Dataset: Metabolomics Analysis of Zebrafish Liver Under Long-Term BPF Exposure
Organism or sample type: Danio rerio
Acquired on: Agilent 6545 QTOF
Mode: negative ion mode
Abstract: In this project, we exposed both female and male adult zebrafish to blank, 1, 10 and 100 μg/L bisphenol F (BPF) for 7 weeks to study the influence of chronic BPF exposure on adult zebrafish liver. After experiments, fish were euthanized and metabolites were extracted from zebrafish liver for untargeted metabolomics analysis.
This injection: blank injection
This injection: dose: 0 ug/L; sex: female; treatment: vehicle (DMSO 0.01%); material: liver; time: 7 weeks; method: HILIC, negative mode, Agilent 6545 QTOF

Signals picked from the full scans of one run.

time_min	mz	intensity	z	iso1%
7.01	255.2	1.7e3	-	-
7.01	137.9	5.0e2	-	-
7.03	292.9	8.5e2	-	-
7.03	336.9	7.5e2	-	-
7.05	173.0	1.2e4	1	10
7.05	232.9	2.4e3	-	-
7.05	310.9	1.1e3	-	-
7.06	154.9	1.5e3	-	-
7.06	208.9	5.3e2	-	-
7.08	384.0	4.8e2	-	-
7.10	179.1	7.0e2	-	-
7.11	132.0	3.4e4	1	4
7.11	88.0	1.3e3	-	-
7.13	97.0	7.7e3	-	-
7.13	123.0	7.5e2	-	-
7.15	244.1	8.1e3	1	6
7.15	182.1	2.4e3	-	-
7.15	168.0	2.0e3	-	-
7.15	154.1	1.9e3	-	-
7.15	79.0	1.4e3	-	-
7.15	228.1	7.9e2	-	-
7.15	103.0	7.0e2	-	-
7.16	117.0	2.4e3	-	-
7.21	171.0	4.7e3	-	-
7.23	327.0	2.7e3	1	13
7.23	345.0	1.1e3	-	-
7.25	147.0	1.7e3	-	-
7.25	422.9	7.3e2	-	-
7.28	145.0	1.1e4	-	-
7.28	84.0	6.3e3	-	-
7.28	101.0	2.2e3	-	-
7.30	323.0	6.7e3	1	9
7.30	575.0	7.9e2	-	-
7.31	401.0	2.7e3	1	16
7.31	497.0	1.8e3	1	19
7.31	479.0	1.4e3	-	-
7.35	310.9	8.4e2	-	-
7.35	293.0	5.6e2	-	-
7.35	193.0	5.0e2	-	-
7.36	161.0	9.6e2	-	-
7.36	169.0	9.2e2	-	-
7.36	336.9	8.5e2	-	-
7.36	324.9	6.8e2	-	-
7.36	106.0	6.7e2	-	-
7.36	247.0	5.8e2	-	-
7.36	240.0	5.5e2	-	-
7.38	487.1	5.0e2	-	-
7.41	606.1	5.0e3	1	20
7.41	503.2	2.5e3	1	16
7.43	341.1	1.2e3	-	-
7.45	210.0	4.6e2	-	-
7.46	426.0	3.5e3	1	16
7.46	106.0	7.9e2	-	-
7.48	347.0	1.6e4	1	10
7.48	425.0	4.7e3	-	-
7.48	521.0	3.4e3	1	20
7.48	503.0	2.3e3	1	32
7.48	599.0	1.8e3	1	28
7.48	307.0	8.0e2	-	-
7.50	229.0	1.5e3	-	-
7.50	613.1	6.9e2	-	-
7.50	385.0	5.1e2	-	-
7.55	135.9	1.1e3	-	-
7.55	137.9	5.5e2	-	-
7.56	106.0	8.1e2	-	-
7.58	202.0	2.1e3	-	-
7.58	279.9	1.1e3	-	-
7.58	314.9	8.8e2	-	-
7.60	330.9	1.5e3	1	16
7.60	124.0	1.3e3	-	-
7.60	348.9	6.5e2	-	-
7.60	375.9	6.0e2	-	-
7.60	297.9	5.8e2	-	-
7.60	408.9	5.0e2	-	-
7.61	174.9	3.3e3	-	-
7.61	237.0	2.3e3	-	-
7.61	234.9	1.2e3	-	-
7.61	236.0	5.4e2	-	-
7.63	196.0	5.9e2	-	-
7.65	153.0	2.4e3	-	-
7.65	207.0	1.2e3	-	-
7.66	97.0	5.7e3	-	-
7.66	254.9	9.9e2	-	-
7.66	194.9	7.7e2	-	-
7.68	133.0	4.0e4	1	4
7.68	115.0	2.0e3	-	-
7.68	79.0	1.8e3	-	-
7.68	89.0	4.6e2	-	-
7.70	259.0	1.7e3	-	-
7.70	315.0	1.2e3	-	-
7.73	312.9	1.3e3	1	24
7.75	259.0	2.4e3	-	-
7.76	252.9	2.8e3	-	-
7.76	337.0	7.9e2	-	-
7.81	270.9	6.1e2	-	-
7.83	433.0	5.1e2	-	-
7.85	415.0	4.9e2	-	-
7.86	565.0	3.4e3	1	17
7.86	289.0	1.7e3	-	-
7.86	367.0	6.9e2	-	-
